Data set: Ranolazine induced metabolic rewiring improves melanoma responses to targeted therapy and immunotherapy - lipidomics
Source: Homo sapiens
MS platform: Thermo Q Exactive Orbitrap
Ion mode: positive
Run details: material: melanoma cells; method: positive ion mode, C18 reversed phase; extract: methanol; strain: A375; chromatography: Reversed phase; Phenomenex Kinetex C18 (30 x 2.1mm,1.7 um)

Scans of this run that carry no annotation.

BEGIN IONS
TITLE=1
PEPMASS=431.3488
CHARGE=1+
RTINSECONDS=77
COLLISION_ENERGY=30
59.0614 999
92.1008 148
109.1336 113
175.1566 169
END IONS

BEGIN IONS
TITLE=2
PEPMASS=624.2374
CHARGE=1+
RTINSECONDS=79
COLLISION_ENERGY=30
52.5978 354
52.6466 351
52.6929 417
60.3765 400
61.3943 392
68.1784 467
74.2149 479
92.1025 999
100.5369 424
136.5304 462
186.7391 502
211.4731 513
279.7039 606
407.5813 521
END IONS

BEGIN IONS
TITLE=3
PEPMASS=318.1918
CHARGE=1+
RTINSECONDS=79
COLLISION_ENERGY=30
60.4130 792
62.4547 783
62.8414 730
63.9002 792
67.8801 999
85.1313 845
92.1002 785
102.8402 981
156.6088 962
185.5184 946
END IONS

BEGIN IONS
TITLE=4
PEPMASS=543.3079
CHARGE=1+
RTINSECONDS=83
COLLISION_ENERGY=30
56.9673 167
59.0613 999
67.3142 162
84.7763 173
104.0397 179
128.4924 198
285.5399 220
287.5416 217
END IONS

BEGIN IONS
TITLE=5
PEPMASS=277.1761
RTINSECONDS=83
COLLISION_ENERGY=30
92.1033 439
100.0760 401
103.9393 168
109.9998 163
130.0866 357
146.1540 187
174.1127 834
277.1748 999
END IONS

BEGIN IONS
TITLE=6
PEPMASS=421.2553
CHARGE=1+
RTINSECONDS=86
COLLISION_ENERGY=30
59.0612 999
92.1040 411
287.1076 252
371.1616 232
414.7452 263
END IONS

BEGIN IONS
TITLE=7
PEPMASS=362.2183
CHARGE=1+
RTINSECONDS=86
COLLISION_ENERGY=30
77.0641 890
238.2961 997
291.0490 999
326.0348 975
END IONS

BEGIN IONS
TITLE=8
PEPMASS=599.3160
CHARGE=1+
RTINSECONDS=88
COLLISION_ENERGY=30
59.0614 999
92.1056 161
94.9343 129
165.0434 138
201.2537 154
231.8098 140
335.6970 142
579.2167 179
END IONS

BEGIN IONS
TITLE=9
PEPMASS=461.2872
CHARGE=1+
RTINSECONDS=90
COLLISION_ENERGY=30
59.0612 999
63.9949 272
92.1018 730
127.8600 256
142.8995 350
412.0283 300
419.2135 324
END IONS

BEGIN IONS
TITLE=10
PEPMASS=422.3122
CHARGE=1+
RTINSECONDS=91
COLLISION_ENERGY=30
92.1023 423
97.1021 383
285.2069 384
299.2220 999
419.1532 354
END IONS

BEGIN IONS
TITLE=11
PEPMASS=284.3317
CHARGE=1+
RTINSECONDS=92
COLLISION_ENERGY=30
57.0708 67
81.0229 71
92.1013 167
92.1063 93
284.3315 999
END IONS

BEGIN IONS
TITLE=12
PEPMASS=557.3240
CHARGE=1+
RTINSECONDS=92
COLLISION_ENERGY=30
59.0613 999
61.9385 138
92.1051 257
261.9895 173
461.1685 162
END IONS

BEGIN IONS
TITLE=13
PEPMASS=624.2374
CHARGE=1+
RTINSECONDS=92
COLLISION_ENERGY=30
92.1010 868
114.1066 645
134.0886 584
225.0427 730
239.0951 999
333.7007 589
524.6803 552
593.4323 583
END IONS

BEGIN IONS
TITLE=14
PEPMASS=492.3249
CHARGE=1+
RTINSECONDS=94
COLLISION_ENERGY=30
71.5333 425
75.8327 506
87.1636 601
88.1127 600
92.1020 658
92.7996 495
363.1718 999
END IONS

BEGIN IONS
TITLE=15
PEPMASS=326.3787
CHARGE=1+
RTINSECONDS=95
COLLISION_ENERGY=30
57.1660 82
59.9744 93
72.7068 101
75.4916 93
82.7643 100
89.5175 89
90.4042 98
92.1019 189
102.3008 92
186.4344 106
233.4763 122
326.3777 999
END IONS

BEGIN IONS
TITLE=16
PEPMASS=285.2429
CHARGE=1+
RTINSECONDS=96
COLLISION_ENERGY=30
55.0552 126
57.0344 262
57.0709 695
67.0550 161
69.0707 267
70.9640 51
71.0864 623
74.1081 57
81.0706 310
81.8959 51
83.0863 284
85.1019 268
89.0602 80
92.1026 156
95.0861 772
97.0656 76
97.1018 166
103.0758 66
109.1015 383
110.0537 62
123.1168 143
137.1331 74
175.1487 91
179.1634 61
229.2153 110
261.3007 70
285.2421 999
END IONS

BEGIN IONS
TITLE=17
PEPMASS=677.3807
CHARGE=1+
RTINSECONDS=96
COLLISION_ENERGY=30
53.9750 156
59.0614 999
92.1008 252
94.1308 182
123.8968 208
306.0531 198
341.7702 232
452.7310 204
540.6527 217
END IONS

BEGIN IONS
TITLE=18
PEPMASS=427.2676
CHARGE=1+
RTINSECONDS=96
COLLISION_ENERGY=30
59.0613 999
80.0622 294
92.1036 484
106.1445 271
116.0317 272
156.0394 579
169.0473 507
250.0476 284
274.7708 264
END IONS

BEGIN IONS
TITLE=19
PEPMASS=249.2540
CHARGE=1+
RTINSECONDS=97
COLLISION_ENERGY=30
86.0971 49
92.1012 37
118.1230 402
132.1385 999
END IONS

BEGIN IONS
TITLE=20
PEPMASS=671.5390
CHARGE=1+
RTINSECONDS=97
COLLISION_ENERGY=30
59.0613 999
67.0012 78
92.1047 266
103.9636 87
143.9246 79
153.0999 97
232.9343 77
318.9715 82
END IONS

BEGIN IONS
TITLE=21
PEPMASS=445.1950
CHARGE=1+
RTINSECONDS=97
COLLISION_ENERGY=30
59.0614 999
92.1024 172
107.1020 111
130.9128 125
142.9481 815
161.9715 115
175.0447 129
357.3139 127
END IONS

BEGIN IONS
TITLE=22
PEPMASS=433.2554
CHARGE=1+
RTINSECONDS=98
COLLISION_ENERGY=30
57.0412 158
59.0614 999
88.9613 129
282.9771 210
END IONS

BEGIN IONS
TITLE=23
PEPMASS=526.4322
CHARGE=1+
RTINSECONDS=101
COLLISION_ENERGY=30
63.0271 250
89.0605 999
92.1020 506
133.0861 556
197.1899 289
269.1848 312
332.3261 323
418.4391 313
471.7663 389
499.8467 350
END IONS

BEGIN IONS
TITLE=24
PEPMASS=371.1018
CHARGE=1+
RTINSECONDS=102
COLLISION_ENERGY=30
59.0612 873
67.0551 289
73.0474 576
88.8858 302
91.0578 546
92.1022 404
105.1377 309
129.0546 351
268.2631 508
285.0102 999
355.9588 316
END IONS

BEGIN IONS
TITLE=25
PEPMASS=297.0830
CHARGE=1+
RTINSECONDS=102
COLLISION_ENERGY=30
73.9721 594
139.1779 634
197.8664 668
274.1071 573
281.0521 999
END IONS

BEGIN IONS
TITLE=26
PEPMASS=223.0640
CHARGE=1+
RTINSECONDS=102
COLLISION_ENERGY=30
92.1039 177
107.0865 94
121.1020 88
149.0236 999
END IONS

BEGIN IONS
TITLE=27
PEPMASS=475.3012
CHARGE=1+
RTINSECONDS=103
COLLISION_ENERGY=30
59.0613 999
92.1007 267
92.1058 297
114.0914 179
END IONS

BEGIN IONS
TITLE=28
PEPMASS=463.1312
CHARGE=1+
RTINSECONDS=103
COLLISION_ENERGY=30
59.0613 999
59.1587 179
62.5646 190
64.3634 198
164.7144 238
172.5326 221
231.9907 224
299.0606 372
314.4387 202
END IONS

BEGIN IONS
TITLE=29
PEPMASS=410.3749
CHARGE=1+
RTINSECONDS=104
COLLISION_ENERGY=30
50.9319 99
54.3188 101
59.0613 999
66.1448 123
110.4055 150
223.5036 150
END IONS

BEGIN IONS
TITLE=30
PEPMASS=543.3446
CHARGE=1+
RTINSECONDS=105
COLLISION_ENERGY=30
59.0613 999
92.1016 74
92.1065 55
170.0503 47
231.2012 45
468.4879 50
473.7373 45
END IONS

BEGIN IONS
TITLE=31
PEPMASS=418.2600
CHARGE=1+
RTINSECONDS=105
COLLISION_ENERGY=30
59.0613 513
60.0743 291
61.9320 270
92.1035 417
135.0808 478
191.1072 999
209.1179 872
225.9942 342
295.2720 312
368.0414 353
END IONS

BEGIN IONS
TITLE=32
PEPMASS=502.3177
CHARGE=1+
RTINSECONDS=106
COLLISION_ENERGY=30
59.0612 999
71.9639 495
88.1126 638
92.1015 876
92.1066 575
133.1018 684
160.0168 475
279.7352 475
309.7039 502
329.3309 459
402.2346 485
456.9272 553
END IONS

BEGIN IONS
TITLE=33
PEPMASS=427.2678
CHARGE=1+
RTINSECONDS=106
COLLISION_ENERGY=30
59.0614 999
67.9105 386
70.9952 355
86.0784 365
92.1023 663
241.9043 407
324.3276 480
END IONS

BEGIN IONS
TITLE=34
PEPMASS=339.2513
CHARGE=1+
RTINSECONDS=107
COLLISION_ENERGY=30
69.5669 278
92.1046 999
145.2905 303
146.9331 285
201.6120 319
END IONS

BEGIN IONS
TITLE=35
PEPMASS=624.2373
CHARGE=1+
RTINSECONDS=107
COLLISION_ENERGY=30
92.1035 658
239.0948 999
337.9008 406
502.7211 473
524.7926 465
END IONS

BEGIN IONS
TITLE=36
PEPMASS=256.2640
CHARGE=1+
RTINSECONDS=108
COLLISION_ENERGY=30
51.9402 97
64.9699 107
70.8775 97
145.9243 124
185.1469 100
256.2624 999
END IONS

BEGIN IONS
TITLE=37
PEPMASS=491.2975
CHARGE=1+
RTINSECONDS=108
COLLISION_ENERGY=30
59.0613 999
60.0825 200
66.0134 225
67.9484 249
148.9054 226
END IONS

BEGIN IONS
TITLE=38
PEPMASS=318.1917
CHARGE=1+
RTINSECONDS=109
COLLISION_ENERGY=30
68.2763 928
73.5567 909
80.3821 866
80.7999 817
92.1052 999
101.2694 774
104.4337 849
135.6526 839
180.8935 937
END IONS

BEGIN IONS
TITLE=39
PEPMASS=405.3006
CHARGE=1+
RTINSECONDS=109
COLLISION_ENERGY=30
59.0613 999
64.9274 310
103.1362 339
109.1016 526
282.9671 367
375.4323 367
END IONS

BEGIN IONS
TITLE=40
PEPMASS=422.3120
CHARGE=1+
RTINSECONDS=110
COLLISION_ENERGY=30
57.0772 516
81.0706 666
83.0861 511
92.1019 999
95.0863 919
106.9372 515
139.8978 579
139.9107 531
140.9867 484
363.3543 639
END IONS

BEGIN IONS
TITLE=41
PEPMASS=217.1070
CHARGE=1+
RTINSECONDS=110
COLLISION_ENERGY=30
111.0447 212
155.0709 370
173.0809 224
217.1055 999
END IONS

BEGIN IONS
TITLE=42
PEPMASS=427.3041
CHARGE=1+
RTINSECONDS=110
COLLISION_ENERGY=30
59.0612 999
62.0150 296
92.1016 446
324.2891 419
394.7828 365
427.3048 815
END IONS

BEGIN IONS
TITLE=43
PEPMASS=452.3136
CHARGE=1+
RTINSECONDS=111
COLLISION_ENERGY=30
89.0604 999
93.1178 300
198.8166 325
280.3004 438
310.0598 390
END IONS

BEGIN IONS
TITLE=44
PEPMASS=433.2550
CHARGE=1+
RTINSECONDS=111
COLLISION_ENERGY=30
59.0504 273
59.0612 999
72.9069 279
75.8768 224
92.1024 418
206.9079 263
225.7649 256
END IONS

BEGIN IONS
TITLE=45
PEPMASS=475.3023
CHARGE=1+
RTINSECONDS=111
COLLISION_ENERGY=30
59.0613 999
62.9530 126
148.1113 175
298.7127 154
END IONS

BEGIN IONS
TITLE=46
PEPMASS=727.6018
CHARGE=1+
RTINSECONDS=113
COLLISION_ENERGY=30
59.0613 999
78.8911 40
92.1045 41
128.0318 36
277.8117 40
339.3729 42
342.0515 36
346.7521 41
386.8275 40
500.9415 40
531.6343 35
577.8469 54
626.6819 37
END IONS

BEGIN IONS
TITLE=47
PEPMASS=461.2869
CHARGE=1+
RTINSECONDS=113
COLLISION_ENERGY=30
59.0613 999
92.1041 110
93.9316 92
103.1321 90
122.1567 101
END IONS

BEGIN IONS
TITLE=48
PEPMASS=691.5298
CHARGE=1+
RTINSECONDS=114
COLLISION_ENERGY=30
50.9697 20
59.0613 35
80.0123 22
151.9143 29
379.2624 26
453.3035 30
691.5295 999
END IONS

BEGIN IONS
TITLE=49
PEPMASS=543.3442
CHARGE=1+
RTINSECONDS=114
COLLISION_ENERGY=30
58.8219 58
59.0613 999
64.2913 66
70.7327 58
92.1043 102
110.7555 61
204.3759 75
329.4948 68
349.4388 68
357.3056 72
END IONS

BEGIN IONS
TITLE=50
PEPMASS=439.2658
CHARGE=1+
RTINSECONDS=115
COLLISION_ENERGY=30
59.0613 999
63.9066 117
185.2204 133
282.9703 208
END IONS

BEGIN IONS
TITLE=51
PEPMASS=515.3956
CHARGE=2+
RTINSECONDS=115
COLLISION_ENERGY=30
73.6558 31
92.1031 153
95.0863 47
102.3721 37
109.1016 39
112.0284 108
131.0017 55
149.0117 62
150.1608 36
160.3033 34
161.0413 35
164.1548 39
170.6955 40
220.1760 45
223.0494 148
231.1424 318
313.2051 146
313.2747 75
331.2158 74
350.2583 999
350.7586 168
387.2428 176
489.7468 43
548.5314 41
559.7139 44
736.8275 41
END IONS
